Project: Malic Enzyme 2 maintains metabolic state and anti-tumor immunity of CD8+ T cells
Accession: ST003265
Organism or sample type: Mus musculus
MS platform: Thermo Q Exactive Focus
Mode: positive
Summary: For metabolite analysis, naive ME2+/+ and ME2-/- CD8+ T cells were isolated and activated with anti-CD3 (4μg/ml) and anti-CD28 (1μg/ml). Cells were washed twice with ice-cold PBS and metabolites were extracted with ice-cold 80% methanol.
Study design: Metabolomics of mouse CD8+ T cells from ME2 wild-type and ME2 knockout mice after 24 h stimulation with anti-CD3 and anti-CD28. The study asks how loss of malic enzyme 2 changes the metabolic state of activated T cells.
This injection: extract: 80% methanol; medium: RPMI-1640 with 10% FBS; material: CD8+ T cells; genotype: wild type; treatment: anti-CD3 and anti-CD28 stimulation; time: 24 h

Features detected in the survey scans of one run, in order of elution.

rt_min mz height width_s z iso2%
9.48 332.003 1.2e5 9 - -
9.48 172.980 1.1e5 8 - -
9.50 162.009 2.5e5 23 - -
9.50 143.036 1.8e5 68 - -
9.50 222.055 1.8e5 26 - -
9.50 164.007 1.3e5 22 - -
9.50 271.982 1.1e5 10 - -
9.51 104.992 1.9e6 10 1 -
9.51 176.023 3.3e5 46 - -
9.51 160.046 1.7e5 53 - -
9.51 302.974 1.3e5 11 - -
9.51 278.955 1.2e5 9 - -
9.54 246.028 2.0e5 12 - -
9.54 249.016 1.7e5 11 - -
9.54 253.067 1.2e5 11 - -
9.56 174.014 1.1e6 12 1 -
9.56 269.044 4.1e5 11 1 -
9.56 195.996 3.6e5 14 - -
9.56 198.087 2.1e5 9 - -
9.56 250.000 1.6e5 11 - -
9.56 163.054 1.2e5 7 - -
9.56 470.046 1.1e5 6 - -
9.56 313.954 1.1e5 13 - -
9.57 126.022 1.5e6 5 - -
9.57 325.038 6.6e5 7 1 -
9.57 139.050 3.9e5 8 - -
9.57 130.050 3.8e5 8 - -
9.57 168.063 1.6e5 8 - -
9.57 303.056 1.6e5 7 - -
9.57 341.012 1.5e5 7 - -
9.57 347.020 1.2e5 8 - -
9.57 476.063 1.1e5 6 - -
9.59 382.997 1.4e5 6 - -
9.59 410.016 1.1e5 8 - -
9.60 258.991 1.8e5 15 - -
9.66 181.033 1.9e5 14 - -
9.69 120.081 1.7e6 13 - -
9.69 188.071 1.3e6 4 1 -
9.69 149.023 5.8e5 5 - -
9.72 158.012 2.1e6 6 - -
9.72 205.097 9.3e5 17 1 -
9.72 204.995 1.4e5 19 - -
9.74 188.176 1.4e6 7 - -
9.74 108.011 1.2e5 21 - -
9.76 357.088 2.5e5 12 1 -
9.76 131.118 2.5e5 11 - -
9.76 235.129 2.1e5 21 - -
9.76 209.978 1.2e5 16 - -
9.77 321.010 2.1e5 15 - -
9.77 149.060 1.4e5 12 - -
9.77 264.054 1.1e5 27 - -
9.79 375.098 8.9e5 10 1 6
9.79 309.127 8.3e5 10 1 6
9.79 463.979 1.8e5 12 - -
9.80 148.004 1.2e6 35 1 -
9.80 210.050 4.4e5 19 1 -
9.80 103.054 1.3e5 17 - -
9.80 357.047 1.1e5 10 - -
9.82 316.982 4.6e5 20 - -
9.82 185.960 3.5e5 27 - -
9.82 397.080 2.3e5 11 1 -
9.82 332.956 1.5e5 15 - -
9.82 419.062 1.5e5 10 - -
9.82 251.037 1.1e5 12 - -
9.83 169.986 1.8e6 15 1 5
9.83 128.018 4.4e5 24 - -
9.83 254.963 1.7e5 15 - -
9.83 401.960 1.1e5 14 - -
9.85 174.124 2.4e5 6 - -
9.86 253.127 1.1e6 5 1 -
9.86 231.145 8.2e5 6 1 -
9.86 237.153 1.2e5 5 - -
9.88 172.108 1.2e5 6 - -
9.92 405.988 1.5e5 13 - -
9.92 178.134 1.4e5 9 - -
9.94 115.123 1.9e5 9 - -
9.94 186.058 1.6e5 35 - -
9.94 112.051 1.4e5 14 - -
9.94 282.048 1.3e5 12 - -
9.95 338.342 7.7e5 71 - -
9.95 149.023 6.4e5 38 - -
9.95 266.075 3.8e5 7 - -
9.95 228.196 2.8e5 100 - -
9.95 468.007 2.0e5 11 - -
9.95 257.074 1.6e5 8 - -
9.95 392.313 1.4e5 41 - -
9.95 561.041 1.3e5 9 - -
9.95 404.236 1.1e5 258 - -
9.97 130.050 9.8e5 8 1 -
9.97 321.010 7.5e5 11 1 -
9.97 360.324 7.3e5 12 1 -
9.97 240.095 6.3e5 11 1 -
9.97 359.124 5.0e5 13 1 -
9.97 281.048 3.9e5 14 - -
9.97 282.279 2.7e5 66 - -
9.97 288.087 2.0e5 12 - -
9.97 324.147 1.8e5 24 - -
9.97 161.024 1.7e5 15 - -
9.97 336.984 1.5e5 11 - -
9.97 250.178 1.4e5 30 - -
